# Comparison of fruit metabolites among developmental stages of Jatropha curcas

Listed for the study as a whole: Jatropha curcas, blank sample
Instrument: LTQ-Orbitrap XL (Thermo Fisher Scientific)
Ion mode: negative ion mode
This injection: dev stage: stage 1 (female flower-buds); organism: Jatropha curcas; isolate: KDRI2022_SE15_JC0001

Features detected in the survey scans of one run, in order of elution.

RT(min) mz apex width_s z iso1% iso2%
25.49 538.212 2.3e5 9 - - -
25.49 397.162 2.1e5 12 - - -
25.49 695.186 1.7e5 12 1 32 72
25.49 580.596 1.6e5 37 - - -
25.49 578.244 1.5e5 7 - - -
25.49 991.473 1.4e5 7 - - -
25.52 864.357 3.0e5 7 1 34 -
25.52 551.225 1.4e5 9 - - -
25.52 491.285 1.4e5 12 - - -
25.52 735.217 1.4e5 11 - - -
25.55 496.230 6.5e5 9 1 19 -
25.55 309.040 3.0e5 9 1 16 -
25.55 479.248 2.0e5 11 - - -
25.58 794.185 1.7e5 11 1 40 -
25.61 187.097 4.0e5 11 - - -
25.64 515.191 2.4e5 28 1 37 -
25.64 571.071 1.7e5 83 - - -
25.67 645.254 8.4e5 9 1 40 -
25.67 466.063 3.5e5 9 2 54 -
25.67 933.134 2.9e5 9 1 51 -
25.67 167.035 2.3e5 10 - - -
25.67 735.118 1.5e5 9 1 36 -
25.70 796.332 7.6e5 10 1 39 8
25.70 667.191 4.9e5 10 1 36 66
25.70 483.199 4.6e5 10 1 24 27
25.70 496.174 4.4e5 10 1 22 -
25.70 510.218 1.9e5 9 - - -
25.73 537.269 4.2e5 10 1 21 -
25.73 496.074 2.9e5 7 2 35 -
25.73 463.254 2.8e5 10 1 36 -
25.73 447.222 2.1e5 18 - - -
25.73 993.156 1.9e5 9 1 51 -
25.73 764.212 1.8e5 7 - - -
25.73 525.254 1.5e5 23 1 35 -
25.73 295.061 1.4e5 7 - - -
25.75 630.269 3.7e5 9 1 32 -
25.75 419.191 1.6e5 9 - - -
25.78 593.280 3.2e5 9 1 30 -
25.81 491.212 2.1e5 11 - - -
25.81 921.207 1.7e5 9 1 37 -
25.84 601.118 5.7e5 11 1 30 -
25.84 431.097 5.3e5 14 1 22 -
25.87 1360.312 3.0e5 9 1 57 24
25.87 1231.172 2.4e5 9 1 64 70
25.87 999.333 2.1e5 9 1 45 -
25.87 937.203 2.0e5 9 1 43 -
25.87 487.051 1.4e5 18 - - -
25.90 725.066 7.8e5 12 1 38 59
25.90 541.074 5.8e5 12 1 25 32
25.90 568.093 4.6e5 11 1 21 -
25.90 559.274 3.9e5 12 1 33 -
25.90 1047.179 3.7e5 9 1 49 23
25.90 611.139 3.6e5 9 1 34 -
25.90 913.296 2.8e5 7 1 40 -
25.90 713.264 1.8e5 9 1 38 -
25.93 483.235 3.1e5 18 1 19 -
25.93 807.103 1.8e5 14 1 46 -
25.93 756.300 1.4e5 7 1 36 -
25.96 786.145 2.3e5 9 2 53 -
25.96 469.228 2.2e5 11 - - -
25.99 464.048 2.2e5 9 2 67 -
25.99 494.058 1.9e5 9 2 39 -
25.99 650.100 1.5e5 11 - - -
26.02 581.316 2.2e5 7 1 29 -
26.05 653.149 2.8e5 11 1 38 -
26.08 461.238 2.0e5 9 - - -
26.08 555.222 1.6e5 12 1 41 -
26.08 601.227 1.4e5 11 - - -
26.11 607.295 2.6e5 9 - - -
26.11 455.097 2.5e5 9 1 25 -
26.11 766.357 1.5e5 9 1 52 -
26.14 796.331 7.5e5 11 1 45 12
26.14 483.199 5.4e5 12 1 23 37
26.14 667.191 4.3e5 12 1 26 70
26.14 510.218 3.3e5 11 1 24 -
26.17 447.222 1.2e6 12 1 24 -
26.20 479.053 1.5e5 11 2 55 -
26.23 343.212 6.8e5 39 1 18 -
26.23 583.165 3.7e5 9 1 21 -
26.26 667.280 6.8e5 11 1 27 8
26.26 385.149 1.7e5 9 - - -
26.29 567.112 7.3e5 11 1 31 6
26.29 565.248 5.9e5 16 1 29 -
26.29 469.228 5.3e5 9 1 21 -
26.29 227.128 1.9e5 55 - - -
26.29 459.222 1.4e5 12 - - -
26.34 489.269 8.7e5 9 1 29 -
26.34 508.230 2.7e5 9 - - -
26.34 613.342 2.5e5 9 - - -
26.37 1415.275 3.4e5 11 1 82 39
26.37 661.248 1.8e5 41 1 43 -
26.37 375.201 1.4e5 7 - - -
26.37 299.186 1.4e5 16 - - -
26.40 707.134 7.1e5 11 2 90 -
26.40 607.295 2.5e5 12 1 30 -
26.43 315.014 5.1e5 14 1 14 -
26.43 493.243 3.8e5 9 1 22 -
26.52 408.986 4.1e5 11 1 18 -
26.64 385.149 1.4e5 11 - - -
26.67 523.238 2.7e5 12 1 19 -
